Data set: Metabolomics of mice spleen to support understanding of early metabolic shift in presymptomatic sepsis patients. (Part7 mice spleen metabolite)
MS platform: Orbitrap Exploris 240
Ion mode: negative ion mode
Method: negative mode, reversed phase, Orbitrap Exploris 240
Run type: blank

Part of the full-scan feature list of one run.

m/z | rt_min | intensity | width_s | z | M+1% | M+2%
644.850 | 11.23 | 2.8e4 | 16 | - | - | -
367.878 | 11.23 | 2.6e4 | 7 | - | - | -
520.911 | 11.23 | 2.5e4 | 6 | - | - | -
344.864 | 11.23 | 2.4e4 | 3 | - | - | -
340.203 | 11.24 | 4.1e4 | 26 | - | - | -
246.908 | 11.24 | 3.6e4 | 6 | - | - | -
210.916 | 11.24 | 3.3e4 | 4 | - | - | -
117.000 | 11.24 | 2.7e4 | 3 | - | - | -
517.779 | 11.25 | 3.9e4 | 47 | - | - | -
274.960 | 11.25 | 3.8e4 | 75 | - | - | -
216.870 | 11.25 | 3.5e4 | 42 | - | - | -
203.074 | 11.25 | 3.3e4 | 14 | - | - | -
187.098 | 11.25 | 2.8e4 | 7 | - | - | -
261.881 | 11.26 | 3.3e4 | 12 | - | - | -
165.894 | 11.26 | 3.2e4 | 8 | - | - | -
667.704 | 11.26 | 3.1e4 | 12 | - | - | -
320.834 | 11.26 | 3.0e4 | 20 | - | - | -
189.940 | 11.26 | 2.9e4 | 5 | - | - | -
426.104 | 11.26 | 2.5e4 | 3 | - | - | -
790.695 | 11.26 | 2.5e4 | 11 | - | - | -
200.859 | 11.27 | 6.7e4 | 5 | - | - | -
158.939 | 11.27 | 5.5e4 | 135 | - | - | -
464.163 | 11.27 | 3.6e4 | 25 | - | - | -
251.915 | 11.27 | 3.4e4 | 22 | - | - | -
454.135 | 11.27 | 2.7e4 | 9 | - | - | -
328.891 | 11.27 | 2.6e4 | 6 | - | - | -
284.878 | 11.27 | 2.5e4 | 11 | - | - | -
138.899 | 11.27 | 2.2e4 | 5 | - | - | -
218.952 | 11.28 | 4.0e4 | 25 | - | - | -
186.934 | 11.28 | 3.8e4 | 8 | - | - | -
488.779 | 11.28 | 3.5e4 | 7 | - | - | -
171.947 | 11.28 | 2.7e4 | 3 | - | - | -
305.870 | 11.30 | 3.9e4 | 112 | - | - | -
468.816 | 11.30 | 3.8e4 | 64 | - | - | -
561.865 | 11.30 | 2.5e4 | 5 | - | - | -
263.866 | 11.31 | 5.4e4 | 34 | - | - | -
372.902 | 11.31 | 4.2e4 | 26 | - | - | -
624.707 | 11.31 | 4.0e4 | 34 | - | - | -
181.907 | 11.31 | 3.7e4 | 15 | - | - | -
100.953 | 11.31 | 3.5e4 | 10 | - | - | -
535.806 | 11.31 | 3.1e4 | 7 | - | - | -
147.935 | 11.31 | 2.9e4 | 8 | - | - | -
147.942 | 11.31 | 2.9e4 | 5 | - | - | -
208.977 | 11.31 | 2.8e4 | 8 | - | - | -
418.846 | 11.32 | 3.7e4 | 12 | - | - | -
302.874 | 11.32 | 3.3e4 | 17 | - | - | -
102.934 | 11.33 | 8.6e4 | 6 | - | - | -
158.893 | 11.33 | 4.5e4 | 130 | - | - | -
477.778 | 11.33 | 3.1e4 | 9 | - | - | -
597.790 | 11.33 | 2.6e4 | 9 | - | - | -
398.887 | 11.33 | 2.6e4 | 8 | - | - | -
404.954 | 11.33 | 2.5e4 | 7 | - | - | -
195.855 | 11.33 | 2.4e4 | 5 | - | - | -
157.863 | 11.34 | 3.3e4 | 22 | - | - | -
299.825 | 11.34 | 2.4e4 | 5 | - | - | -
481.793 | 11.35 | 3.5e4 | 6 | - | - | -
679.704 | 11.35 | 3.4e4 | 10 | - | - | -
482.811 | 11.35 | 3.2e4 | 15 | - | - | -
557.813 | 11.35 | 3.2e4 | 7 | - | - | -
319.890 | 11.35 | 3.1e4 | 4 | - | - | -
309.174 | 11.35 | 3.0e4 | 8 | - | - | -
417.850 | 11.35 | 2.6e4 | 3 | - | - | -
458.862 | 11.36 | 5.4e4 | 12 | - | - | -
251.938 | 11.36 | 4.3e4 | 54 | - | - | -
346.864 | 11.36 | 3.7e4 | 28 | - | - | -
748.723 | 11.36 | 3.7e4 | 8 | - | - | -
271.874 | 11.36 | 3.6e4 | 16 | - | - | -
266.896 | 11.36 | 3.6e4 | 4 | - | - | -
744.783 | 11.36 | 3.4e4 | 7 | - | - | -
337.876 | 11.36 | 3.0e4 | 3 | - | - | -
538.801 | 11.36 | 3.0e4 | 5 | - | - | -
230.905 | 11.36 | 2.7e4 | 7 | - | - | -
388.890 | 11.36 | 2.6e4 | 7 | - | - | -
199.887 | 11.37 | 4.4e4 | 142 | - | - | -
104.929 | 11.37 | 3.6e4 | 11 | - | - | -
189.940 | 11.37 | 3.1e4 | 16 | - | - | -
483.792 | 11.37 | 3.0e4 | 14 | - | - | -
348.839 | 11.37 | 2.8e4 | 18 | - | - | -
507.875 | 11.37 | 2.7e4 | 3 | - | - | -
591.762 | 11.37 | 2.6e4 | 16 | - | - | -
466.796 | 11.37 | 2.5e4 | 12 | - | - | -
654.806 | 11.38 | 5.1e4 | 133 | - | - | -
611.717 | 11.38 | 3.4e4 | 22 | - | - | -
333.865 | 11.38 | 3.1e4 | 9 | - | - | -
672.780 | 11.38 | 3.0e4 | 8 | - | - | -
324.908 | 11.38 | 2.7e4 | 6 | - | - | -
538.827 | 11.38 | 2.5e4 | 6 | - | - | -
134.988 | 11.38 | 2.5e4 | 4 | - | - | -
474.781 | 11.39 | 3.7e4 | 27 | - | - | -
606.788 | 11.39 | 3.1e4 | 7 | - | - | -
221.843 | 11.39 | 2.6e4 | 9 | - | - | -
347.841 | 11.39 | 2.4e4 | 6 | - | - | -
327.906 | 11.40 | 3.4e4 | 22 | - | - | -
557.871 | 11.40 | 3.3e4 | 7 | - | - | -
102.933 | 11.42 | 7.9e4 | 6 | - | - | -
178.904 | 11.42 | 4.0e4 | 30 | - | - | -
134.047 | 11.42 | 3.1e4 | 10 | - | - | -
604.792 | 11.43 | 5.2e4 | 232 | - | - | -
550.800 | 11.43 | 3.0e4 | 19 | - | - | -
123.911 | 11.43 | 2.7e4 | 7 | - | - | -
